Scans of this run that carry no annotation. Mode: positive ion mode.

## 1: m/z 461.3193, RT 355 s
<productMz>309.2535 355.2583 145.0992 165.0876 149.1297 337.2516 133.0985 245.1523 147.1161 201.1602 199.1436 356.2611 310.2581 213.1609 227.1387 229.1516 146.1023 161.1277 159.1152 185.1296 191.1048 187.1451 187.1080 215.1765 319.2355 321.2320 227.1769 211.1480 109.0998 119.0840 107.0792 338.2561 255.1707 200.1557 105.0686 216.1773</productMz>
<height>100 47 41 39 33 30 24 21 21 20 19 19 17 17 15 13 13 12 12 12 12 11 10 10 10 9 9 8 8 8 7 7 6 6 6 6</height>

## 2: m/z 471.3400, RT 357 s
<productMz>471.3412 321.2725 213.0836 322.2831 133.1046</productMz>
<height>100 21 6 4 3</height>

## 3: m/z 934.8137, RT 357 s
<productMz>283.2597 177.1095 133.0854 284.2616 89.0588 124.0791 146.0945 221.1359 188.1005 144.0756 761.2348 134.0854 113.0578 87.0450 752.6306 80.0541 155.1021 102.0670 161.0475 734.8299 166.0888 239.2320 471.3238 161.1143 168.1043 309.1931 351.2419 377.2135 485.3097 813.4636 332.1812 353.2120 123.1153 487.3030 933.2787</productMz>
<height>100 33 27 25 16 15 13 9 6 6 6 5 5 5 5 5 5 4 4 4 4 4 4 4 4 4 4 3 3 3 3 3 3 3 3</height>

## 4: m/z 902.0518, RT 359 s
<productMz>283.2625 133.0851 284.2657 89.0599 177.1105 124.0796 144.0761 87.0451 210.1174 102.0671 155.0999 146.0954 188.1041 113.0599 329.2368 178.1196 221.1390 708.9176 899.5466 222.1392 276.1527 168.1068 891.0185 529.3348 182.0602 117.0885 307.2182 776.1705 735.0364 868.2689 726.0273</productMz>
<height>100 23 17 16 16 8 7 6 6 5 5 5 5 4 3 3 3 3 3 3 3 2 2 2 2 2 2 2 2 2 2</height>

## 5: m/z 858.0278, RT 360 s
<productMz>283.2622 133.0853 284.2651 177.1100 89.0592 102.0671 166.0902 144.0773 124.0797 146.0936 168.1068 87.0448 131.0695 221.1385 155.0986 690.7982 188.1041 175.0951 73.0287 309.2827 329.2303 227.0812 285.2686 210.1150</productMz>
<height>100 22 18 13 11 11 7 6 6 5 4 4 4 3 3 3 3 3 3 3 2 2 2 2</height>

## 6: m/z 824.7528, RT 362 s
<productMz>283.2626 133.0858 284.2650 177.1107 89.0607 144.0757 166.0910 124.0812 102.0672 309.2793 161.0435 813.7340 146.0919 377.2145 419.2217 421.2431 232.1274 188.1023 430.2982 87.0452 113.0605 426.1257 297.2763 210.1158 673.1961 182.0569 190.1212 792.8540 463.2519 460.1286 155.0982</productMz>
<height>100 33 19 14 11 10 7 7 6 5 5 5 5 5 4 4 4 4 4 3 3 3 3 3 3 3 3 2 2 2 2</height>

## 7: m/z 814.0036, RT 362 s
<productMz>283.2628 133.0852 284.2650 89.0598 177.1100 124.0796 810.8765 144.0760 102.0681 175.0951 811.0812 673.1848 134.0890 117.0900 309.2808 146.0933 812.2280 329.2343 784.0546 810.6776 188.1040 87.0429 221.1391 210.1147 73.0286 377.2187 166.0872 190.1178 239.2360 784.4585 155.0988 232.1301 311.1329 131.0709 285.2704 802.0649</productMz>
<height>100 26 22 17 16 8 8 6 5 5 5 4 4 4 4 4 4 4 4 4 4 4 3 3 3 3 3 3 3 3 3 3 2 2 2 2</height>

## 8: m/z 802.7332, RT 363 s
<productMz>802.7240 283.2632 133.0856 284.2661 89.0606 177.1119 166.0911 102.0683 144.0776 124.0798 210.1173 146.0944 131.0692 121.1006 188.1002 701.3964 235.7922 113.0599 297.2810 655.5959 175.0974 309.2802 317.2046 529.3299 232.1265 333.1886 233.0692 80.0525 791.9670 766.8515 421.2441</productMz>
<height>100 80 29 17 12 10 10 9 7 6 6 4 4 4 4 3 3 3 3 3 3 3 3 3 3 3 3 2 2 2 2</height>

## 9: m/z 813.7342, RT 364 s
<productMz>813.7317 283.2640 133.0849 177.1109 89.0591 309.2812 284.2669 810.4844 124.0803 166.0895 810.6711 188.1028 811.0679 810.8832 811.8797 757.8431 297.2808 812.2210 232.1311 210.1161 811.4644 144.0784 295.2615 507.2717 802.4849 803.4732 333.1886 802.9822 289.1589 463.2383 351.2377 310.2822 647.1793 759.2673 146.0955 811.4096</productMz>
<height>100 56 34 16 11 11 9 9 9 8 8 7 6 5 5 5 5 5 5 5 5 4 4 4 4 4 3 3 3 3 3 3 3 3 3 3</height>

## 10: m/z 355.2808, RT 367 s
<productMz>355.2811 160.0991 173.1062 119.0847 109.1021 159.1168 147.1137 229.1667</productMz>
<height>100 5 2 2 2 2 1 1</height>

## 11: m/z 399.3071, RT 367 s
<productMz>399.3058 115.9610 117.9591 116.9706 311.2940 373.9602 149.9870 272.1368 147.1149 119.9592 395.2170 359.1432 126.9676 393.9688</productMz>
<height>100 13 9 4 4 3 3 3 3 3 2 2 2 2</height>

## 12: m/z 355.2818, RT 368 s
<productMz>355.2820 317.1810 148.0861 160.1003 173.1071 230.1402</productMz>
<height>100 6 5 5 4 4</height>

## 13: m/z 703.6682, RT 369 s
<productMz>703.6669 133.0858 309.2783 89.0589 283.2646 124.0811 297.2803 177.1144 310.2815 102.0667 166.0915 144.0759 284.2659 117.0908 146.0921 210.1131 184.0725 229.1534 701.3879 80.0551 254.1425 661.3760 687.2007 437.2341 349.1814</productMz>
<height>100 71 69 39 37 36 35 28 27 25 25 23 13 12 12 11 11 11 11 10 9 8 8 8 8</height>

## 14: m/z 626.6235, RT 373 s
<productMz>623.0322 624.0340 541.0045 626.6174 542.0117 625.0369 133.0859 478.9891 283.2636 89.0607 622.0284 559.0207 144.0758 456.9917 414.9787 540.0087 297.2772 476.9972 477.9913 177.1115 115.0869 166.0890 475.9930 102.0685 331.9529 560.0154 210.1155 479.9892 221.1372 188.1012 415.9738 393.9706 124.0810 416.9710 394.9738</productMz>
<height>100 64 12 12 10 9 8 7 7 6 6 5 4 4 4 4 4 4 4 3 3 3 3 3 3 3 3 3 3 3 3 3 3 3 2</height>

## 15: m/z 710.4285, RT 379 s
<productMz>710.4272 283.2621 133.0859 89.0601 177.1117 309.2781 144.0750 284.2677 80.0549 708.4147 254.1470 707.4677 188.1040 297.2855 696.5584 196.0852 701.3929 684.2192 124.0792 708.7986 210.1129 676.8904 697.6231 707.8082 708.5089 666.4111 131.0718 686.3831 301.1582 654.7107 437.2406 393.2085</productMz>
<height>100 12 12 12 9 7 6 5 4 4 4 4 4 3 3 3 3 3 3 3 3 3 3 3 3 3 3 2 2 2 2 2</height>

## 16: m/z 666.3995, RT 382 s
<productMz>666.3989 177.1102 133.0855 664.5344 166.0893 663.5952 664.3892 311.2953 144.0781 283.2657 663.1450 89.0577 622.0382 663.4854 102.0677 297.2812 369.2977 135.1187 188.1043 124.0803 235.7968 165.0847 381.3245</productMz>
<height>100 22 21 17 17 16 15 13 12 12 11 10 10 8 8 8 7 7 6 6 6 6 6</height>

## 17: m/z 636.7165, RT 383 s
<productMz>636.7170 133.0874 634.5559 177.1129 633.4551 89.0600 144.0791 634.3533 166.0876 188.1015 635.1764 283.2572 634.7436 634.4685 634.1533 627.6571 579.3306 221.1336 634.4279 463.2555 139.0343 135.1136 617.4248 95.0867 131.0831 633.5922 159.1191</productMz>
<height>100 19 18 18 18 16 13 13 9 9 9 9 8 8 7 6 6 6 6 5 5 5 5 5 5 5 5</height>

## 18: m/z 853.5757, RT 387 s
<productMz>853.5808 133.0854 851.8945 784.6607 793.4623 166.0927 177.1102 775.6583 793.2598 611.4550 283.2654 326.1683 323.3012 775.8556 767.2391 851.5656 758.0294 802.2606 183.1477 408.1524 784.4887</productMz>
<height>100 18 8 8 7 7 7 6 5 5 5 5 4 4 4 4 4 4 4 3 3</height>

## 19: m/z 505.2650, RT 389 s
<productMz>136.0513 138.0478 124.1116 502.3730 369.3507 505.2613 142.0248 503.3740 121.0993 162.0668 175.1463 147.1157 123.1172 137.0553 83.0468 132.0875 220.1362 137.1310 163.1444</productMz>
<height>100 34 24 20 9 7 6 6 6 6 6 5 4 4 3 3 3 3 3</height>

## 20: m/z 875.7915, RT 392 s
<productMz>311.2937 133.0857 312.2975 89.0589 166.0905 177.1107 124.0820 146.0941 102.0666 714.4146 155.0996 188.1025 705.4149 168.1033 421.2390 117.0917 210.1147 73.0294 131.0701 713.8115 175.0939 586.6532 265.1571 740.7222 731.6185 87.0433 714.6331 101.0592 129.0910 199.1270 203.1263 378.2169 199.0951</productMz>
<height>100 22 17 14 9 8 7 7 7 5 5 5 4 4 4 4 3 3 3 3 3 3 3 3 3 3 3 3 3 3 3 2 2</height>

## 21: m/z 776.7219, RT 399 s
<productMz>776.7141 311.2948 89.0600 312.3007 133.0857 124.0802 166.0891 773.4612 765.4579 188.1055 210.1181 144.0798 221.1368 766.2151 232.1327 767.0264 333.1909 309.2765 343.2519 763.6592 687.3890 337.3220 774.4996</productMz>
<height>100 40 10 7 6 6 5 5 4 4 4 3 3 3 3 3 3 3 3 3 3 2 2</height>

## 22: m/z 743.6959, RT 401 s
<productMz>743.6929 311.2953 133.0870 732.6860 740.4360 312.2948 377.2151 736.4086 161.0454 210.1164 188.1020 89.0608 740.6216 740.2119 87.0432 713.7880 177.1123 166.0866 144.0777 741.4410 259.2090 313.3046 463.2568 337.3113 741.8397 595.3351 307.2746 146.0928</productMz>
<height>100 31 14 8 7 7 6 6 6 6 6 6 5 5 5 5 4 4 4 4 4 4 4 4 4 3 3 3</height>

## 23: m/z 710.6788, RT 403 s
<productMz>710.6742 311.2943 144.0775 89.0604 177.1124 166.0880 210.1166 695.7895 133.0872 102.0675 695.9954 87.0451 124.0816 377.2066 708.3654 707.4591 185.0136 664.1722 708.4457</productMz>
<height>100 29 15 13 11 9 7 6 6 6 5 5 5 4 4 4 4 3 3</height>

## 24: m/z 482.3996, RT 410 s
<productMz>482.3986 206.1160 208.1323 194.1197 196.1293 180.1064 220.1276</productMz>
<height>100 3 2 2 1 1 1</height>

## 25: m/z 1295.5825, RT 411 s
<productMz>659.2893 660.2877 661.2943 663.3309 173.0821 269.2111</productMz>
<height>100 33 11 9 5 4</height>

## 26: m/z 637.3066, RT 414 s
<productMz>581.2406 525.1818 582.2396 393.0870 637.3023 133.0852 337.0238 634.5546 635.3654 634.3470 469.1144 526.1807 634.4713 635.4742 635.1808 634.1514 177.1123 283.2643 166.0900 311.2933 634.9645 188.1014 394.0903 635.6833 338.0316 634.7501 583.2435 625.5378 561.3945 635.1061 124.0792 73.0271</productMz>
<height>100 35 31 27 25 16 13 13 12 10 10 9 9 8 8 8 7 6 6 6 6 6 5 5 5 5 5 4 4 3 3 3</height>

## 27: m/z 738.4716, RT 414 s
<productMz>738.4716 735.5241 736.5285 734.7812 311.2944 735.4516 735.1129 133.0869 734.4470 144.0723 735.3851 736.4263 735.9385 306.2730 124.0812 692.3909 736.8300 162.9067 166.0898 657.3509 102.0677 735.7607 177.1117 155.0987 722.3963 735.3192 142.9359 705.4252 712.8884</productMz>
<height>100 53 36 23 13 12 12 6 6 5 5 5 5 4 4 4 4 4 4 4 4 4 4 3 3 3 3 3 3</height>

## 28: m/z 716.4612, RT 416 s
<productMz>716.4601 713.7999 311.2950 714.2002 713.6035 714.4051 166.0896 713.4042 146.0942 133.0864 144.0744 681.3724 713.5381 184.0742 714.4521 184.8875 301.2090 714.0033 306.2812 701.5717 687.1812 232.1276 551.2945 307.2812 168.1032 313.2795 652.3577 102.0630</productMz>
<height>100 12 10 10 10 9 8 7 6 5 5 5 5 5 5 5 5 5 5 4 4 4 4 4 3 3 3 3</height>

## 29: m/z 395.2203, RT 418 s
<productMz>174.9902 173.0104 170.9948 185.0111 158.9953 189.0043 184.9858 199.0015 313.1657 116.9714 331.1779 177.0056 199.0275 172.9902 167.0356 187.0244 126.9680 160.9897 145.0151 203.0213 186.9804 156.9806 187.0060 213.0404 153.0203 315.1634 191.0044 195.0670 349.1858 176.9875 157.0152 152.9970 130.9987 209.0816 169.0309 142.9986</productMz>
<height>100 93 83 78 75 72 59 56 56 54 48 36 34 34 30 30 29 28 28 28 27 27 27 26 25 24 24 23 22 22 21 20 20 20 19 19</height>

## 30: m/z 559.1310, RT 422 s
<productMz>559.1310 557.4528 301.2149 357.0672 225.0542 557.4130 301.0668 89.0592 173.1303 556.4698 358.0644 95.0868 521.4272 223.0684 281.0500 79.0555 142.9384 283.0535 91.0552 110.1036 337.2365 187.1488 539.4537 133.0876 528.5151 281.1725 226.0485 83.0834 557.3005 556.3605 283.1869 299.2000 267.9972 137.1309 501.4073</productMz>
<height>100 13 9 5 4 3 3 3 3 3 3 3 2 2 2 2 2 2 2 2 2 2 2 2 2 2 2 2 2 2 2 2 2 2 2</height>
